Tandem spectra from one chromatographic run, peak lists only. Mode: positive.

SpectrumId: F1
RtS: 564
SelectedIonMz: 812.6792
#m/z;intensità
115.1109;7
173.1534;14
231.1951;7
365.1371;37
801.1057;6
805.5901;6
809.6171;88
810.1140;100
810.6188;55
811.1141;30

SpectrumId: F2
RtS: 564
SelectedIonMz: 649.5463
#m/z;intensità
337.1045;100
338.1077;24
339.1103;3
646.5116;2
647.4413;2
647.4961;4

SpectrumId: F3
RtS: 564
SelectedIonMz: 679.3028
#m/z;intensità
199.1723;2
243.0975;2
337.1041;43
338.1089;12
365.1364;100
366.1400;24
367.1396;6
677.4482;2

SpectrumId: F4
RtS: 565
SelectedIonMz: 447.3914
#m/z;intensità
106.9567;8
121.0251;17
149.0228;100
151.0293;8
151.0928;8
155.9828;8
167.0338;48
245.1184;8
365.1370;22
444.2776;8

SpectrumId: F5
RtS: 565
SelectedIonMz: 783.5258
#m/z;intensità
184.8896;8
293.1982;8
335.2086;13
337.1042;100
338.1060;32
346.2204;8
445.3301;8
562.3683;9
780.6008;8
781.1248;8

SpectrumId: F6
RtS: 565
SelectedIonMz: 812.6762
#m/z;intensità
115.1120;10
173.1559;15
231.1971;7
233.1765;10
365.1362;73
366.1357;9
809.6128;66
810.1132;100
810.6177;38
811.1163;15

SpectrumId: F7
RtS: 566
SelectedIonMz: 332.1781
#m/z;intensità
105.0346;27
149.0597;100
150.0611;17
185.8884;5
210.1213;5
249.1533;4
266.9821;4
267.1738;5
289.1371;5
295.1861;4

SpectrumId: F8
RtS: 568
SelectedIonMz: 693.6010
#m/z;intensità
117.0909;49
173.1546;100
255.2323;26
291.2160;33
353.0730;43
365.1312;35
521.2255;28
685.0150;30
687.9886;31
691.4786;28

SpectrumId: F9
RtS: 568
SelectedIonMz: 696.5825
#m/z;intensità
115.1120;14
173.1531;27
175.1348;15
337.1082;16
365.1323;14
381.1098;16
693.5305;100
694.0352;68
694.5317;59
695.0255;30

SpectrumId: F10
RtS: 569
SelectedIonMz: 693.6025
#m/z;intensità
101.0971;31
173.1534;53
174.1627;28
175.1342;41
231.1931;37
233.1746;29
337.1082;28
685.0143;100
685.5204;49
686.0089;37

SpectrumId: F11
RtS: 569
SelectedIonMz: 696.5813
#m/z;intensità
115.1111;14
117.0919;14
173.1539;14
231.1942;15
685.0239;10
685.5191;16
693.5345;100
694.0353;100
694.5351;56
695.0352;19

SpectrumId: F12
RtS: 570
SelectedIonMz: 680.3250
#m/z;intensità
173.1526;3
336.1916;2
337.1056;72
338.1090;13
339.1085;3
365.1355;100
366.1419;19
367.1429;6
383.1534;2
663.4615;2

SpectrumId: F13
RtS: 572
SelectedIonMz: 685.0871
#m/z;intensità
173.1547;100
174.1579;32
231.1950;57
298.7321;55
338.1091;46
347.2745;30
365.1338;46
366.1421;38
367.1390;35
683.5054;60

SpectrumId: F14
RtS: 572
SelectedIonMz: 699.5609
#m/z;intensità
115.1118;8
173.1540;9
231.1953;7
687.4913;7
687.9999;5
696.0096;74
696.5098;100
697.0139;69
697.5144;24
698.0117;12

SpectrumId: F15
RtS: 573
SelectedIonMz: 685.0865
#m/z;intensità
115.1105;64
173.1541;100
231.1963;32
269.7220;35
289.2369;21
298.7406;24
301.2169;23
327.7575;33
366.1350;27
683.1801;25

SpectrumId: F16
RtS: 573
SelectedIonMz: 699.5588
#m/z;intensità
115.1093;4
173.1537;12
231.1924;4
687.9991;6
695.5317;3
696.0089;93
696.5108;100
697.0119;68
697.5138;19
698.0054;9

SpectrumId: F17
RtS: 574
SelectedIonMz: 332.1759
#m/z;intensità
97.0658;4
101.9021;5
104.8676;5
105.0352;26
106.0355;6
107.9654;5
148.9231;5
149.0595;100
150.0615;14
212.1783;6

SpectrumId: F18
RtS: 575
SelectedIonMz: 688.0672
#m/z;intensità
115.1121;26
173.1543;67
174.1547;25
231.1965;50
269.7192;22
685.0181;100
685.5209;94
686.0168;50
686.5078;24
686.5195;38

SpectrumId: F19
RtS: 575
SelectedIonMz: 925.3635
#m/z;intensità
281.0521;18
285.0109;35
371.1001;41
429.0914;16
453.9534;20
677.9727;16
789.9938;19
790.9893;17
922.0064;100
923.0184;40

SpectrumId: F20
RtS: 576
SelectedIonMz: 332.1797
#m/z;intensità
96.9230;2
105.0336;22
106.0381;2
149.0594;100
150.0632;11
295.1878;2

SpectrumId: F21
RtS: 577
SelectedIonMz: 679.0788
#m/z;intensità
337.1053;49
338.1087;11
339.1099;2
365.1370;100
366.1398;24
367.1450;6

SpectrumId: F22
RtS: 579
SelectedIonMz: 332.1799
#m/z;intensità
105.0337;32
106.0346;9
129.9871;5
149.0598;100
149.0980;6
150.0640;17
165.9171;4
209.1084;4
249.1160;5
296.1896;7

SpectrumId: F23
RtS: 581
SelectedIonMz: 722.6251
#m/z;intensità
173.1549;67
233.1743;51
308.2708;46
381.1067;100
714.0308;46
714.5440;43
718.6233;46
719.8751;70
720.6292;50
720.9186;43

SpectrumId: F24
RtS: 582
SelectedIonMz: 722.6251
#m/z;intensità
115.1091;57
173.1540;99
233.1702;66
337.1049;62
381.1084;78
714.0416;59
714.5363;100
716.5088;55
719.6392;57
720.8803;49

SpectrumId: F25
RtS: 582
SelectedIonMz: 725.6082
#m/z;intensità
173.1531;29
231.1969;12
381.1067;14
715.0345;12
722.0416;12
722.3130;15
722.5497;100
723.0532;81
723.5579;36
724.0543;17

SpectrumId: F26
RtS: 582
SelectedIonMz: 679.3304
#m/z;intensità
337.1047;54
338.1097;9
365.1346;100
366.1395;27
367.1413;4
663.4498;3

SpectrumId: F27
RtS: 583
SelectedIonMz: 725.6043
#m/z;intensità
173.1523;17
174.1555;7
714.0386;5
721.5433;5
722.4488;6
722.5483;87
723.0518;100
723.4091;6
723.5576;34
724.0551;23

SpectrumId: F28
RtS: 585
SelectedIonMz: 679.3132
#m/z;intensità
337.1050;46
338.1079;13
365.1366;100
366.1396;27
367.1386;4
439.2021;2

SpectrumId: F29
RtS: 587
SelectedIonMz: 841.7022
#m/z;intensità
115.1112;14
173.1532;29
175.1314;15
231.1948;21
289.2340;18
836.4998;15
838.6329;100
839.1362;87
839.6395;73
840.1437;35

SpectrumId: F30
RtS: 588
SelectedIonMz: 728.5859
#m/z;intensità
115.1135;4
185.1293;3
301.2125;5
717.0150;5
717.5222;6
725.0296;61
725.5330;100
726.0330;62
726.5354;24
727.0333;5

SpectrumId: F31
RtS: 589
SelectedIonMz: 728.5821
#m/z;intensità
115.1115;5
117.0924;5
173.1555;8
243.1753;4
337.1089;4
725.0303;58
725.5318;100
726.0314;39
726.5331;22
727.0292;4

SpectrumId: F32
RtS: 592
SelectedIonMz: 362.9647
#m/z;intensità
105.0349;31
106.0370;21
123.8702;8
158.9631;25
163.0754;100
164.0782;29
208.1462;8
226.9498;17
243.1012;14
337.8627;10

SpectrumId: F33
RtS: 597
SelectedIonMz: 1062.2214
#m/z;intensità
112.0887;15
131.1160;7
141.1134;100
142.1195;23
159.1197;7
237.0463;7
476.9493;7
734.2249;7
937.5308;7
961.8051;7

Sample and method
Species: Homo sapiens
Instrument: maXis
Preparation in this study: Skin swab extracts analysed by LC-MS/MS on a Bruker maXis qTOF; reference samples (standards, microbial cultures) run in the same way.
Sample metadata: material: skin swab
Study: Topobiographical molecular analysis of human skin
